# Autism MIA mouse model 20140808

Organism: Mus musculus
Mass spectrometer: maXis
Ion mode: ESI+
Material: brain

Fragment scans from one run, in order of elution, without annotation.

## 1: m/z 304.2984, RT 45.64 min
100.0854 (17.4)
148.9743 (15.1)
199.8520 (5.4)
212.2362 (30.5)
233.9913 (12.4)
304.2999 (100.0)

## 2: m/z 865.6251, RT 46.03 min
124.9960 (17.3)
131.0910 (14.1)
132.1038 (18.1)
151.0814 (13.7)
184.0681 (33.6)
206.0503 (23.8)
260.1690 (15.9)
268.9139 (12.6)
289.2707 (14.1)
542.3467 (13.7)
571.4503 (15.9)
572.4983 (11.9)
594.5012 (13.4)
621.4960 (12.3)
656.5587 (16.6)
669.4355 (17.3)
670.0170 (14.4)
677.5839 (12.3)
680.5530 (17.7)
681.5182 (18.1)
695.4429 (15.9)
737.6545 (18.4)
739.6541 (11.9)
754.5477 (14.1)
766.2859 (13.4)
778.6045 (16.2)
797.0167 (12.3)
808.4873 (14.1)
819.7380 (13.0)
822.5587 (11.9)
834.6475 (11.9)
861.5101 (13.4)
861.6075 (18.4)
861.6511 (22.4)
862.6027 (11.6)
865.6171 (100.0)

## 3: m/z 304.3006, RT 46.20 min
91.0540 (100.0)
212.2313 (72.1)
251.1885 (88.4)

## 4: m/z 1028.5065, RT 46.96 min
146.9826 (25.3)
184.0705 (20.4)
317.1724 (29.6)
551.4936 (21.6)
571.4660 (53.7)
573.4760 (43.2)
575.4850 (19.8)
669.3679 (28.4)
695.4448 (20.4)
695.5026 (30.2)
697.4720 (100.0)
697.5389 (32.1)
723.4700 (27.1)
735.6133 (24.7)
754.5326 (71.0)
754.6117 (48.8)
755.5225 (58.6)
756.5388 (96.9)
757.5594 (83.9)
758.6197 (19.8)
782.5253 (22.2)
782.5848 (37.6)
784.5347 (24.7)
791.3723 (21.6)
822.5212 (38.3)
823.5041 (19.8)
824.5366 (44.4)
852.5748 (22.2)
890.4897 (21.0)
891.5293 (33.3)
892.5416 (26.5)
893.5049 (41.4)
986.5273 (20.4)
1009.5818 (20.4)
1024.0067 (22.2)
1026.7129 (22.2)

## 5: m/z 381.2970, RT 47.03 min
107.0787 (10.4)
176.8679 (4.7)
176.9419 (16.1)
242.8678 (13.6)
366.9675 (6.5)
372.3773 (2.1)
379.2587 (21.1)
381.2988 (100.0)

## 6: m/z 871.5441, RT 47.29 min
146.9768 (51.9)
430.9012 (23.7)
571.4560 (21.4)
573.4785 (24.8)
599.4891 (19.1)
645.2432 (21.0)
695.4447 (27.5)
695.4580 (30.9)
697.4593 (41.6)
721.4795 (21.8)
722.4646 (21.8)
723.4816 (59.5)
724.4865 (20.2)
743.4629 (21.0)
754.5274 (46.2)
755.5274 (51.9)
756.5498 (100.0)
757.5480 (66.4)
758.5756 (36.6)
780.5527 (43.5)
781.5490 (20.2)
782.5512 (80.2)
783.5601 (53.4)
784.5734 (27.1)
806.5707 (34.0)
808.4886 (19.8)
822.5070 (36.6)
824.5220 (54.2)
839.5624 (22.1)
848.5346 (21.4)
849.5229 (27.9)
850.5442 (30.2)
851.5673 (21.4)
852.5480 (24.8)
868.5637 (22.5)
868.6293 (28.6)

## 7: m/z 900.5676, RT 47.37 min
146.9774 (48.3)
146.9984 (35.1)
147.9826 (31.8)
295.2620 (31.1)
506.2516 (32.4)
551.5198 (36.4)
556.7796 (31.8)
571.4584 (27.1)
577.5050 (31.1)
598.5575 (30.5)
599.5126 (28.5)
625.5138 (27.8)
647.5051 (27.1)
650.5178 (27.1)
651.5327 (27.8)
697.4705 (45.0)
723.5013 (38.4)
725.5162 (32.4)
754.5385 (64.3)
755.5146 (45.0)
755.5630 (35.1)
756.5379 (100.0)
757.5571 (48.3)
773.4906 (28.5)
773.5051 (29.2)
776.5947 (37.1)
782.5699 (82.8)
823.5106 (48.3)
824.5120 (45.7)
824.5482 (41.7)
833.5602 (32.4)
835.5342 (28.5)
835.7125 (29.8)
849.5439 (35.8)
850.5457 (83.4)
851.5803 (59.6)

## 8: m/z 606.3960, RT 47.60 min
118.0409 (2.0)
140.1434 (5.1)
185.9509 (10.6)
231.1370 (3.8)
265.9632 (10.9)
345.1904 (11.6)
349.2365 (13.0)
395.7702 (15.4)
480.3347 (9.2)
523.6013 (4.1)
602.4811 (12.6)
602.8911 (16.7)
603.4283 (8.5)
604.3812 (19.5)
604.4789 (9.6)
604.5865 (11.9)
606.3900 (100.0)

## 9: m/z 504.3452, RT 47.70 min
134.0647 (42.3)
163.9583 (41.5)
184.0729 (100.0)
199.0008 (53.7)
258.0268 (48.0)
276.9216 (46.3)
283.8404 (51.2)
307.0815 (44.7)
311.2000 (42.3)
313.2117 (43.9)
331.2206 (75.6)
344.0466 (48.0)
378.0730 (47.1)
385.9078 (51.2)
386.8341 (42.3)
409.9789 (44.7)
419.7639 (58.5)
424.9539 (53.7)
430.4850 (55.3)
430.7986 (57.7)
433.9825 (41.5)
438.4269 (44.7)
438.8010 (43.1)
458.4049 (42.3)
461.2105 (47.1)
464.1961 (49.6)
471.5423 (43.9)
474.2579 (55.3)
475.7097 (48.0)
476.2216 (43.9)
479.3406 (54.5)
481.2334 (78.9)
481.7288 (55.3)
482.0497 (48.0)
482.2280 (44.7)
484.5195 (52.1)

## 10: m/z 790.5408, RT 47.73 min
108.0848 (40.0)
161.1189 (49.6)
175.1263 (51.3)
183.1257 (40.9)
184.0722 (64.4)
186.0895 (40.9)
195.1214 (40.0)
259.0083 (41.7)
262.2377 (40.0)
265.2214 (47.8)
276.0222 (40.9)
305.2165 (43.5)
339.2869 (40.0)
419.2410 (46.9)
435.9647 (49.6)
485.2287 (41.7)
532.4709 (47.8)
584.6111 (40.9)
605.4041 (40.9)
605.5565 (64.4)
606.5533 (44.3)
640.3129 (43.5)
647.8574 (40.9)
649.5080 (100.0)
650.5221 (49.6)
688.2183 (41.7)
701.7006 (47.8)
724.2922 (52.2)
730.3843 (41.7)
747.8508 (40.0)
763.8466 (44.3)
766.8061 (42.6)
767.0594 (42.6)
772.3113 (48.7)
776.8659 (49.6)
790.5381 (100.0)

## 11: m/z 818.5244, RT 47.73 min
135.1166 (30.0)
146.9752 (48.7)
184.0726 (84.5)
239.2333 (35.8)
268.0170 (40.1)
285.2692 (22.5)
328.0850 (21.9)
352.2348 (26.7)
367.2216 (30.5)
391.9231 (21.9)
401.1331 (22.5)
407.7312 (23.5)
419.2547 (32.6)
439.9429 (21.9)
474.7082 (21.4)
476.3169 (27.8)
478.3384 (48.7)
550.4883 (24.6)
562.2812 (21.9)
605.5557 (24.6)
625.5206 (21.9)
679.3787 (21.9)
705.2130 (25.7)
716.7290 (23.0)
724.4368 (25.7)
760.3389 (25.7)
772.4127 (23.5)
777.2206 (29.4)
782.6017 (23.5)
787.0024 (24.1)
794.1758 (24.1)
800.6331 (24.6)
815.6937 (29.4)
816.5026 (33.2)
816.7070 (32.6)
818.5206 (100.0)

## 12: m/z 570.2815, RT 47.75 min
110.1078 (31.3)
157.0959 (36.7)
175.1080 (38.7)
187.0810 (38.0)
225.1368 (34.7)
313.2766 (45.3)
363.7586 (33.3)
367.2370 (32.7)
385.2686 (100.0)
386.3091 (36.7)
389.3114 (54.0)
428.8529 (33.3)
444.7568 (31.3)
448.5011 (35.3)
448.6822 (37.3)
465.9200 (41.3)
476.8164 (31.3)
481.2250 (33.3)
488.8669 (34.7)
489.7158 (31.3)
503.2111 (38.0)
508.7081 (34.0)
510.9216 (38.0)
513.2299 (31.3)
513.7661 (41.3)
514.1177 (34.0)
515.2726 (36.7)
524.2395 (33.3)
528.7382 (37.3)
532.1914 (36.7)
538.9883 (44.7)
547.2276 (33.3)
548.3771 (32.0)
548.7125 (34.0)
553.5767 (45.3)
567.3365 (42.0)

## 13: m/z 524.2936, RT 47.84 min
257.2321 (34.2)
287.0015 (34.2)
310.0714 (33.5)
339.2842 (52.6)
366.0794 (29.6)
388.9528 (29.6)
398.8742 (31.6)
428.9969 (38.2)
432.3187 (36.2)
446.3138 (31.6)
451.2423 (36.8)
451.5042 (29.6)
455.2216 (29.6)
456.7119 (33.5)
460.8262 (32.9)
462.4839 (44.1)
464.9375 (30.3)
465.7653 (30.9)
467.2986 (42.1)
467.7243 (36.2)
468.9722 (36.8)
476.2172 (34.2)
480.8890 (47.4)
482.7921 (36.2)
485.2419 (34.9)
487.1404 (40.1)
488.0361 (30.3)
488.6865 (44.1)
489.7904 (36.8)
492.9729 (42.1)
495.3023 (30.9)
498.5028 (40.8)
506.3023 (30.9)
507.3454 (36.8)
507.5086 (100.0)
518.4731 (39.5)

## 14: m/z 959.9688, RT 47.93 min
321.0992 (10.0)
349.2369 (16.3)
366.1211 (10.4)
367.2520 (6.0)
494.1124 (14.3)
641.3094 (17.9)
719.9692 (7.2)
724.7095 (8.4)
739.1483 (19.1)
760.5909 (10.8)
769.4236 (9.2)
780.6168 (16.7)
784.3715 (7.6)
785.0176 (8.8)
830.6851 (15.1)
839.2924 (6.8)
849.3576 (14.3)
866.2701 (11.2)
866.6564 (13.9)
868.6947 (8.8)
883.8044 (15.1)
888.5577 (3.2)
889.6131 (19.5)
898.6032 (8.0)
903.6113 (10.4)
920.4134 (17.9)
923.0395 (9.6)
936.5486 (13.9)
940.3801 (10.4)
950.2477 (10.4)
959.9658 (100.0)

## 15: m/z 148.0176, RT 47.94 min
105.9557 (28.8)
106.9857 (21.9)
107.0742 (20.0)
123.9624 (26.2)
125.9890 (26.2)
126.9752 (23.1)
127.9855 (35.0)
128.0237 (41.3)
130.0076 (100.0)
131.8657 (25.6)
133.9762 (37.5)
134.9386 (25.6)
138.0656 (36.9)
146.1191 (25.0)

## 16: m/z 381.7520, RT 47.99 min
190.9907 (37.8)
206.0870 (36.9)
230.9292 (32.4)
261.0159 (41.4)
275.8509 (45.0)
287.1738 (37.8)
291.1587 (40.6)
292.9104 (32.4)
295.8650 (38.7)
296.9228 (50.4)
302.3681 (41.4)
305.9331 (38.7)
311.1837 (35.1)
312.1834 (45.9)
313.1925 (40.6)
313.2172 (37.8)
314.8769 (39.6)
318.8696 (39.6)
331.2108 (59.5)
337.8860 (39.6)
338.1163 (45.0)
338.4016 (54.9)
341.8598 (37.8)
346.9263 (43.2)
347.8974 (100.0)
348.8512 (38.7)
350.8745 (36.9)
353.3596 (52.2)
355.0324 (57.7)
360.3727 (53.2)
364.8673 (44.1)
369.3134 (42.3)
370.9737 (49.6)
375.3911 (36.0)
379.1763 (38.7)
379.7573 (33.3)

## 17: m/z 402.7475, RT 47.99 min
125.0005 (43.2)
139.8873 (36.4)
154.9700 (37.9)
192.9694 (35.6)
218.8945 (37.9)
272.8866 (35.6)
283.8911 (35.6)
295.1911 (36.4)
296.1949 (35.6)
302.8732 (34.8)
311.1947 (42.4)
315.1839 (36.4)
318.3478 (34.8)
321.2089 (62.9)
328.3907 (51.5)
329.8919 (41.7)
331.2116 (70.5)
335.3614 (45.5)
339.2194 (62.9)
340.2258 (56.8)
341.0845 (40.2)
347.8566 (37.1)
351.0683 (36.4)
354.9066 (48.5)
361.2188 (37.9)
362.9631 (41.7)
364.8711 (36.4)
364.9357 (37.9)
367.1959 (100.0)
368.1993 (50.0)
372.8719 (36.4)
382.8792 (38.6)
385.7428 (43.2)
386.4007 (38.6)
389.6910 (37.9)
394.7567 (35.6)

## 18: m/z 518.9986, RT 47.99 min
269.9906 (32.8)
286.9447 (41.0)
304.9010 (28.4)
313.2840 (26.9)
320.8433 (38.8)
331.0818 (49.2)
339.2104 (31.3)
358.9058 (38.8)
377.1230 (35.1)
379.1685 (34.3)
403.8705 (39.6)
414.9022 (28.4)
427.8369 (41.0)
428.8699 (27.6)
431.0263 (28.4)
439.4892 (30.6)
456.8997 (38.8)
457.9672 (30.6)
458.1885 (41.0)
470.8092 (36.6)
473.9166 (32.1)
479.8177 (33.6)
486.2112 (38.8)
487.9315 (37.3)
490.3327 (43.3)
498.4919 (100.0)
500.2498 (27.6)
500.3654 (28.4)
502.1818 (30.6)
502.2576 (29.1)
502.5829 (39.6)
507.4742 (35.8)
507.5075 (34.3)
508.8478 (30.6)
511.9745 (29.1)
516.7413 (33.6)

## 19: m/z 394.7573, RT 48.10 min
113.8575 (40.9)
142.8995 (37.0)
162.9491 (37.0)
223.8676 (37.0)
265.8503 (34.6)
268.1605 (37.8)
274.8509 (36.2)
276.8688 (37.0)
289.0062 (36.2)
298.9304 (36.2)
313.2048 (37.8)
318.8894 (40.2)
320.3410 (51.2)
327.8889 (35.4)
331.2318 (36.2)
333.8480 (40.2)
333.9352 (34.6)
334.2187 (37.0)
337.8309 (40.2)
339.2175 (45.7)
340.8859 (59.0)
351.3884 (40.2)
355.3881 (46.5)
356.8948 (48.8)
357.3476 (42.5)
359.1541 (46.5)
359.8931 (48.0)
361.8687 (40.9)
365.0607 (41.7)
366.4221 (36.2)
377.8989 (100.0)
378.8966 (68.5)
382.9022 (44.1)
383.1668 (43.3)
388.7413 (35.4)
393.2315 (40.2)

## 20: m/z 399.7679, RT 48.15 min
142.9494 (43.1)
163.0177 (47.1)
180.9662 (52.9)
222.8959 (57.9)
239.0399 (43.1)
252.9228 (47.1)
268.9361 (50.0)
273.8629 (56.9)
282.9235 (52.0)
293.9457 (46.1)
295.1919 (45.1)
299.9077 (43.1)
311.1884 (100.0)
313.2094 (65.7)
314.2082 (46.1)
315.2438 (52.9)
321.2126 (57.9)
331.2240 (74.5)
339.2232 (76.5)
339.8698 (57.9)
340.2365 (48.0)
340.3906 (50.0)
345.8862 (52.0)
348.0010 (47.1)
349.2746 (50.0)
356.8479 (55.9)
364.9431 (61.8)
367.8434 (55.9)
368.3699 (61.8)
374.8595 (46.1)
379.9431 (55.9)
382.8945 (59.8)
387.7767 (49.0)
388.7823 (63.7)
390.6964 (44.1)
390.8732 (52.9)

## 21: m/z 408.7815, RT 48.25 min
57.0143 (40.2)
158.9382 (49.6)
191.1858 (47.0)
266.1844 (41.9)
288.9015 (44.4)
296.1854 (60.7)
311.1862 (73.5)
312.1902 (46.1)
313.2039 (99.1)
329.8996 (40.2)
330.2031 (43.6)
331.2154 (55.6)
332.2188 (64.1)
336.8699 (63.2)
347.1966 (41.0)
356.3523 (44.4)
359.1920 (43.6)
364.9051 (43.6)
365.0495 (42.7)
365.3535 (43.6)
366.3956 (48.7)
367.1257 (46.1)
367.8739 (46.1)
368.8815 (42.7)
370.8318 (45.3)
374.8941 (55.6)
376.3393 (43.6)
380.8778 (45.3)
385.7465 (45.3)
387.2570 (100.0)
387.3196 (42.7)
387.7610 (42.7)
387.8011 (46.1)
389.4279 (50.4)
392.3528 (47.9)
404.2900 (55.6)

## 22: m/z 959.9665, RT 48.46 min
290.1464 (2.9)
309.1827 (26.4)
375.3636 (2.9)
626.5009 (8.7)
662.0350 (13.9)
724.1962 (14.9)
758.6458 (14.9)
775.6030 (19.2)
779.6065 (13.5)
779.6564 (6.2)
800.6671 (14.9)
802.9250 (14.9)
841.9680 (14.4)
847.1863 (14.4)
850.2797 (5.3)
857.0889 (23.1)
859.2209 (18.8)
883.8877 (16.3)
889.8627 (15.9)
899.6353 (6.2)
908.6098 (12.5)
928.5094 (9.6)
953.9603 (10.6)
959.9691 (100.0)

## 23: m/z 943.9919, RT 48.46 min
127.8799 (7.2)
177.1822 (9.6)
273.1622 (14.5)
568.1939 (7.2)
650.7559 (28.9)
680.1099 (53.0)
702.7230 (30.1)
706.4072 (55.4)
742.6777 (37.3)
754.7020 (36.1)
802.5982 (62.6)
821.6208 (33.7)
869.0352 (42.2)
874.3542 (43.4)
881.6131 (38.6)
884.7628 (45.8)
914.1265 (36.1)
923.4448 (19.3)
927.4554 (37.3)
943.9864 (100.0)

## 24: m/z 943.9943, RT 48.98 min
231.2160 (5.3)
437.9184 (41.6)
502.3237 (10.6)
523.6204 (5.3)
650.6747 (31.0)
670.0354 (40.7)
688.6933 (15.0)
725.3311 (34.5)
756.7192 (18.6)
763.2205 (25.7)
775.7803 (23.0)
785.5419 (45.1)
816.1583 (20.3)
834.2197 (16.8)
840.5954 (31.9)
855.1690 (28.3)
889.7086 (25.7)
896.5663 (34.5)
942.4633 (40.7)
943.9992 (100.0)
